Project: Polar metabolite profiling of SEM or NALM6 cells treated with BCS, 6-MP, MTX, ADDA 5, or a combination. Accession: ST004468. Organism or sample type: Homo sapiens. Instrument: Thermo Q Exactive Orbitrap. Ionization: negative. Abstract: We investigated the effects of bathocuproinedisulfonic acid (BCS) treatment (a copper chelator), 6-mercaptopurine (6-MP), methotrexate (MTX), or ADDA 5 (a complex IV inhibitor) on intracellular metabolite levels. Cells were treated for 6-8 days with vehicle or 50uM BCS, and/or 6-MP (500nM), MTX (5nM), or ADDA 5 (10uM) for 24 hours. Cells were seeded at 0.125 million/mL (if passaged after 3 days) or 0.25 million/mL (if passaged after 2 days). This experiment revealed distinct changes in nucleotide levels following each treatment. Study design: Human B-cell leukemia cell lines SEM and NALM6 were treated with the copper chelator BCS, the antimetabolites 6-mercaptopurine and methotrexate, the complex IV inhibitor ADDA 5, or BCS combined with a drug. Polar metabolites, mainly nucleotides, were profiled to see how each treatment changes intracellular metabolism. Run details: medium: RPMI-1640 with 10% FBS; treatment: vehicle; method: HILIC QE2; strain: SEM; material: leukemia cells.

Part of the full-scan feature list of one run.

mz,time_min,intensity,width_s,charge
546.987,11.82,2.1e5,20,-
383.064,11.84,2.5e5,10,1
443.014,11.85,8.4e5,13,1
313.004,11.85,7.2e5,34,-
99.009,11.85,4.4e5,235,-
345.058,11.85,2.3e5,22,-
312.008,11.85,2.1e5,22,-
304.996,11.87,1.9e6,10,1
128.969,11.87,1.1e6,6,1
336.057,11.87,9.2e5,16,1
340.982,11.87,4.6e5,15,1
304.000,11.87,4.5e5,10,-
76.970,11.87,3.6e5,9,-
279.036,11.87,3.5e5,12,-
651.077,11.87,2.4e5,9,1
338.966,11.87,2.1e5,16,-
161.028,11.87,2.1e5,15,-
277.018,11.89,2.0e5,18,-
306.015,11.90,2.5e6,12,-
322.972,11.90,1.6e6,13,1
263.022,11.90,1.1e6,12,1
201.053,11.90,1.0e6,19,-
245.011,11.90,5.9e5,12,-
418.960,11.90,5.8e5,13,1
233.011,11.90,5.7e5,12,-
262.025,11.90,2.8e5,10,-
321.008,11.90,2.2e5,18,-
320.994,11.90,2.0e5,13,1
270.992,11.90,2.0e5,19,-
94.981,11.92,2.4e6,13,-
242.031,11.92,7.5e5,13,-
305.063,11.92,6.3e5,12,-
296.026,11.92,4.3e5,18,-
200.954,11.95,5.2e5,12,-
132.996,11.95,4.9e5,13,-
221.939,11.95,4.6e5,12,-
226.933,11.95,4.5e5,10,-
278.015,11.95,4.1e5,17,-
235.027,11.95,3.9e5,16,-
617.155,11.95,3.9e5,12,1
300.914,11.95,3.3e5,10,-
204.980,11.95,2.8e5,13,-
273.006,11.95,2.4e5,14,-
292.068,11.97,5.3e5,22,-
365.055,11.97,2.3e5,21,-
290.948,11.97,7.5e5,11,1
90.992,11.97,5.7e5,16,-
299.916,11.97,4.9e5,9,1
154.949,11.97,4.1e5,12,-
149.956,11.97,3.2e5,13,-
202.942,11.97,2.7e5,13,-
588.076,11.97,2.5e5,12,1
364.053,12.00,1.6e6,15,-
219.063,12.00,3.2e5,12,-
88.991,12.02,3.3e5,6,-
171.140,12.02,2.0e5,287,-
309.046,12.02,2.0e5,18,-
110.971,12.05,6.4e5,16,-
200.966,12.05,4.4e5,13,-
210.973,12.05,2.5e5,15,-
96.960,12.07,2.3e6,16,-
288.950,12.07,2.2e5,12,-
88.991,12.10,2.1e5,8,-
594.927,12.14,2.5e5,11,1
235.010,12.17,8.7e5,14,1
251.962,12.20,7.9e5,14,-
320.063,12.20,4.3e5,20,-
402.995,12.22,4.5e5,17,1
392.904,12.22,2.8e5,17,-
504.930,12.22,1.6e6,15,1
231.015,12.22,2.7e5,15,-
460.052,12.22,2.6e5,12,1
442.017,12.24,3.5e5,16,-
362.084,12.25,9.0e5,12,1
186.005,12.25,6.8e5,17,-
194.928,12.25,6.2e5,12,-
483.965,12.25,5.2e5,14,1
142.016,12.25,4.0e5,17,-
216.910,12.27,4.2e5,23,-
124.018,12.30,1.8e6,15,1
216.015,12.30,1.8e6,17,1
133.016,12.30,1.1e6,45,1
365.037,12.30,3.5e5,16,1
440.049,12.30,2.3e5,12,-
305.063,12.32,3.0e5,12,1
318.047,12.32,2.1e5,19,-
123.010,12.32,1.2e6,15,1
125.026,12.32,8.6e5,15,-
290.968,12.35,2.1e5,14,-
244.046,12.39,4.2e5,13,1
338.989,12.40,3.4e5,27,-
207.015,12.42,3.4e6,15,-
94.981,12.42,2.7e6,99,-
163.026,12.42,2.2e6,15,1
111.010,12.42,1.4e6,80,1
289.068,12.42,2.2e5,13,1
310.988,12.45,2.3e5,15,-
360.069,12.47,2.5e5,12,1
208.019,12.47,2.4e5,15,-
391.033,12.47,2.2e5,27,-
604.071,12.50,2.2e5,12,1
481.977,12.53,1.3e6,15,-
251.470,12.53,4.9e5,15,2
201.041,12.53,2.4e5,20,-
503.946,12.55,4.1e5,15,1
108.005,12.55,4.3e5,15,-
477.100,12.57,3.4e5,17,1
421.063,12.58,4.1e5,17,1
449.058,12.60,2.4e5,18,1
363.038,12.60,3.0e5,20,-
382.063,12.62,7.4e5,15,1
344.977,12.62,2.1e5,15,-
380.052,12.63,2.7e5,14,-
274.057,12.65,2.7e5,15,-
335.062,12.65,1.1e6,85,-
381.048,12.65,1.0e6,12,1
166.016,12.65,2.3e5,17,-
359.026,12.65,2.2e5,15,-
286.068,12.65,2.1e5,13,1
247.010,12.68,4.9e5,14,-
304.079,12.68,4.6e5,9,1
197.912,12.68,4.4e5,11,-
337.041,12.68,4.3e5,30,-
360.058,12.68,3.0e5,17,-
184.026,12.68,2.2e5,15,-
76.970,12.70,3.8e5,229,-
197.972,12.70,3.2e5,15,-
197.995,12.73,1.3e6,18,-
135.988,12.73,8.1e5,17,-
198.061,12.73,7.5e5,17,-
154.003,12.73,4.7e5,20,-
330.047,12.73,2.3e5,15,-
122.992,12.75,3.2e6,18,1
116.984,12.75,2.3e6,15,-
108.005,12.75,2.0e6,17,1
135.031,12.75,2.0e6,15,-
138.987,12.75,6.0e5,20,-
390.068,12.75,4.7e5,15,1
140.037,12.75,2.6e5,17,-
110.992,12.78,2.3e6,17,1
151.995,12.78,1.9e6,17,1
197.997,12.78,1.7e6,18,-
197.979,12.78,1.3e6,18,-
168.985,12.78,6.1e5,17,-
107.992,12.78,6.0e5,15,-
219.969,12.78,5.8e5,20,-
108.993,12.78,4.9e5,15,-
418.963,12.78,4.6e5,12,1
139.995,12.78,2.7e5,18,-
458.903,12.78,2.6e5,17,-
125.008,12.78,2.2e5,17,-
154.007,12.78,2.0e5,14,-
319.031,12.80,7.7e5,15,-
197.978,12.80,1.8e6,15,-
129.021,12.80,1.3e6,133,-
197.915,12.80,7.6e5,11,-
136.995,12.80,7.2e5,18,-
154.998,12.80,5.4e5,18,-
339.057,12.80,4.7e5,14,1
267.072,12.80,3.2e5,13,1
153.948,12.80,3.1e5,9,-
154.995,12.80,2.7e5,15,-
167.990,12.80,2.5e5,18,-
154.986,12.80,2.1e5,17,-
461.057,12.83,1.4e6,14,1
259.046,12.83,2.4e5,14,-
153.992,12.85,5.5e5,8,-
251.041,12.85,2.8e5,9,-
287.041,12.85,2.8e5,18,-
115.078,12.85,2.3e5,352,-
236.998,12.85,2.2e5,24,-
233.031,12.85,2.0e5,11,-
169.993,12.88,1.1e6,36,-
117.021,12.88,3.1e5,8,-
349.042,12.90,3.6e5,15,1
197.912,12.90,3.4e5,8,-
304.031,12.93,2.0e5,14,-
257.981,12.95,8.4e5,4,1
423.023,12.95,4.0e5,6,-
391.034,12.95,2.4e5,6,-
364.991,12.95,2.1e5,12,-
226.019,12.98,3.1e5,38,-
427.054,13.03,2.3e5,21,1
236.933,13.03,2.1e5,21,-
172.026,13.08,6.0e5,42,-
256.955,13.10,8.4e5,21,1
138.966,13.10,4.3e5,26,-
221.031,13.10,2.0e5,14,-
337.042,13.12,1.2e6,14,1
87.009,13.13,6.6e5,150,-
118.989,13.18,2.3e5,26,-
521.984,13.21,9.9e5,17,1
543.952,13.21,6.5e5,19,1
141.021,13.23,9.2e5,9,1
579.028,13.23,2.6e5,12,1
271.473,13.25,2.2e5,18,2
312.036,13.28,4.4e5,17,-
80.965,13.33,5.9e5,69,-
219.015,13.36,7.1e5,15,1
345.058,13.38,8.8e5,14,1
349.042,13.43,3.1e5,20,-
173.010,13.54,3.1e5,44,-
135.031,13.59,8.1e5,103,-
337.042,13.63,9.1e5,27,1
127.005,13.77,4.0e6,17,1
91.022,13.77,4.4e5,326,-
394.063,13.77,2.9e5,19,-
117.021,13.82,3.2e5,182,-
345.058,13.95,7.8e5,13,1
111.010,13.95,6.4e5,118,1
319.031,13.95,3.8e5,18,1
373.042,13.95,3.8e5,14,1
284.041,13.95,2.5e5,11,1
240.052,13.97,1.9e6,11,1
342.045,13.97,1.3e6,13,1
110.026,13.97,7.4e5,14,1
216.052,13.97,4.5e5,12,1
159.529,13.97,3.1e5,12,-
364.027,13.97,2.9e5,15,1
663.117,13.97,2.5e5,9,1
172.063,13.97,2.0e5,14,-
418.030,13.99,3.3e5,12,1
440.011,14.00,2.2e5,14,1
335.062,14.02,7.0e5,17,1
273.062,14.02,5.4e5,15,1
229.977,14.02,2.7e5,119,-
275.041,14.07,2.2e5,19,-
217.036,14.10,2.0e5,23,1
94.981,14.33,2.2e6,6,-
185.988,14.43,2.3e5,121,-
147.031,14.46,5.9e5,151,-
347.026,14.53,1.1e6,16,1
80.965,14.66,5.6e5,133,-
131.084,14.69,1.3e6,23,-
178.061,14.69,3.6e5,26,-
173.105,14.71,2.9e6,23,-
138.095,14.74,4.2e5,23,-
195.087,14.74,3.8e5,27,-
183.114,14.76,1.2e6,23,-
116.930,14.89,5.3e5,57,-
194.907,14.92,3.0e5,79,-
254.982,15.01,2.7e5,15,-
170.011,15.25,4.7e5,176,1
214.000,15.33,8.9e5,181,-
135.031,15.38,5.5e5,14,-
94.981,15.43,2.2e6,17,-
105.020,15.56,3.6e5,25,-
111.010,15.59,4.4e5,20,-
94.981,15.69,2.1e6,8,-
94.981,15.77,2.1e6,12,-
378.988,15.79,5.3e5,19,1
111.010,15.84,4.1e5,11,-
432.942,15.84,2.4e5,20,1
91.022,15.87,3.0e5,43,-
135.031,16.05,5.2e5,11,-
105.020,16.08,3.4e5,14,-
105.020,16.34,3.3e5,14,-
94.981,16.36,2.0e6,14,-
363.977,16.59,6.0e5,19,1
135.031,16.62,5.0e5,17,-
101.025,16.65,2.7e5,12,-
94.981,16.67,1.9e6,11,-
111.010,16.67,3.8e5,56,-
101.025,16.72,2.5e5,6,-
105.020,16.83,3.3e5,36,-
94.981,16.85,2.0e6,5,-
172.959,16.96,2.4e5,229,-
147.031,16.98,4.1e5,43,-
135.031,17.01,4.9e5,11,-
118.943,17.03,3.0e5,255,-
105.020,17.24,3.3e5,9,-
135.031,17.29,5.2e5,8,-
101.025,17.37,2.5e5,29,-
135.031,17.40,5.1e5,6,-
135.031,17.50,5.2e5,16,-
105.020,17.60,3.2e5,6,-
111.010,17.68,3.4e5,5,-
105.020,17.76,3.2e5,17,-
94.981,17.84,1.9e6,22,-
111.010,17.91,3.3e5,11,-
180.959,17.94,2.0e5,178,-
105.020,18.15,3.1e5,8,1
111.010,18.17,3.2e5,12,-
80.965,18.35,5.6e5,176,-
99.009,18.35,2.3e5,6,-
111.010,18.40,4.1e5,22,-
94.981,18.45,2.2e6,24,-
128.000,18.45,2.4e5,70,-
162.954,18.53,7.6e5,13,-
162.905,18.53,3.2e5,7,-
228.839,18.53,2.6e5,4,-
365.993,18.53,2.1e5,22,-
354.859,18.55,3.3e5,25,-
122.974,18.55,2.9e5,9,-
162.970,18.57,3.0e5,12,-
739.761,18.57,2.3e5,6,-
164.979,18.60,5.2e5,36,-
228.947,18.60,2.7e5,7,-
103.414,18.60,2.0e5,6,-
82.975,18.62,1.2e6,14,-
286.890,18.62,1.2e6,29,-
162.967,18.62,7.9e5,32,-
228.941,18.62,5.9e5,11,-
288.887,18.62,4.2e5,21,-
334.913,18.62,4.1e5,22,-
182.924,18.62,3.4e5,36,-
654.790,18.62,3.3e5,12,-
162.908,18.62,3.0e5,10,-
228.917,18.62,2.6e5,3,-
82.973,18.62,2.5e5,26,-
124.003,18.62,2.0e5,19,-
204.971,18.65,3.0e6,35,-
94.981,18.65,2.1e6,28,-
416.899,18.65,1.5e6,25,-
613.802,18.65,1.4e6,23,-
246.898,18.65,1.0e6,29,-
180.927,18.65,9.4e5,35,-
838.060,18.65,5.2e5,26,-
772.749,18.65,4.9e5,12,-
754.086,18.65,4.8e5,19,-
244.963,18.65,4.4e5,28,-
580.313,18.65,4.0e5,19,-
420.864,18.65,3.7e5,7,-
692.785,18.65,3.1e5,19,-
211.953,18.65,2.9e5,28,-
163.995,18.65,2.2e5,25,-
760.758,18.65,2.2e5,9,-
228.944,18.67,6.9e5,23,-
652.791,18.67,2.4e6,23,1
277.924,18.67,1.5e6,26,-
864.722,18.67,1.3e6,20,1
343.897,18.67,9.9e5,25,-
352.862,18.67,9.2e5,26,-
162.968,18.67,9.1e5,33,-
392.855,18.67,8.2e5,25,-
237.932,18.67,8.0e5,25,-
171.961,18.67,7.5e5,33,-
789.406,18.67,5.8e5,25,-
272.921,18.67,5.2e5,28,-
294.886,18.67,4.8e5,29,-
458.827,18.67,4.7e5,20,-
163.016,18.67,4.6e5,28,-
792.244,18.67,4.6e5,25,-
686.780,18.67,4.0e5,23,-
449.861,18.67,3.8e5,25,-
400.846,18.67,3.2e5,19,-
931.193,18.67,3.1e5,16,-
156.956,18.67,3.0e5,20,-
334.880,18.67,2.7e5,6,-
460.823,18.67,2.6e5,16,-
79.865,18.67,2.5e5,9,-
673.798,18.67,2.4e5,10,-
91.638,18.67,2.1e5,29,-
401.871,18.69,3.9e6,27,-
348.388,18.69,2.2e6,24,-
844.726,18.69,2.1e6,20,-
526.828,18.69,1.2e6,20,-
970.686,18.69,9.7e5,22,-
560.317,18.69,6.7e5,17,2
719.265,18.69,6.5e5,23,2
220.919,18.69,5.6e5,13,-
873.381,18.69,5.5e5,14,-
548.829,18.69,4.6e5,18,-
484.851,18.69,3.4e5,9,-
268.939,18.69,2.8e5,29,-
648.119,18.69,2.1e5,10,-
99.006,18.69,1.9e5,23,-
579.811,18.71,2.9e6,21,1
401.080,18.71,1.9e5,21,-
877.711,18.72,1.5e6,22,1
144.977,18.72,1.0e6,29,-
184.969,18.72,9.4e5,39,-
256.927,18.72,8.4e5,29,-
296.919,18.72,6.4e5,29,-
633.296,18.72,6.1e5,23,2
767.416,18.72,6.1e5,14,-
772.248,18.72,5.7e5,23,-
860.050,18.72,4.9e5,33,-
334.875,18.72,4.8e5,26,-
666.783,18.72,4.7e5,16,-
878.212,18.72,3.6e5,16,2
315.402,18.72,3.3e5,13,-
246.942,18.72,2.6e5,7,-
296.908,18.74,1.1e6,29,-
613.300,18.74,6.3e5,21,-
489.853,18.74,2.7e5,21,-
685.778,18.74,3.9e6,22,-
202.953,18.74,3.6e6,33,-
738.759,18.74,3.3e6,22,1
310.935,18.74,2.2e6,28,1
453.850,18.74,2.1e6,23,1
312.914,18.74,2.1e6,28,-
368.384,18.74,2.0e6,24,2
206.951,18.74,1.9e6,36,-
897.707,18.74,1.5e6,20,-
908.710,18.74,1.5e6,22,-
758.757,18.74,1.4e6,25,1
309.951,18.74,1.1e6,28,-
686.279,18.74,6.9e5,21,-
802.740,18.74,6.9e5,25,-
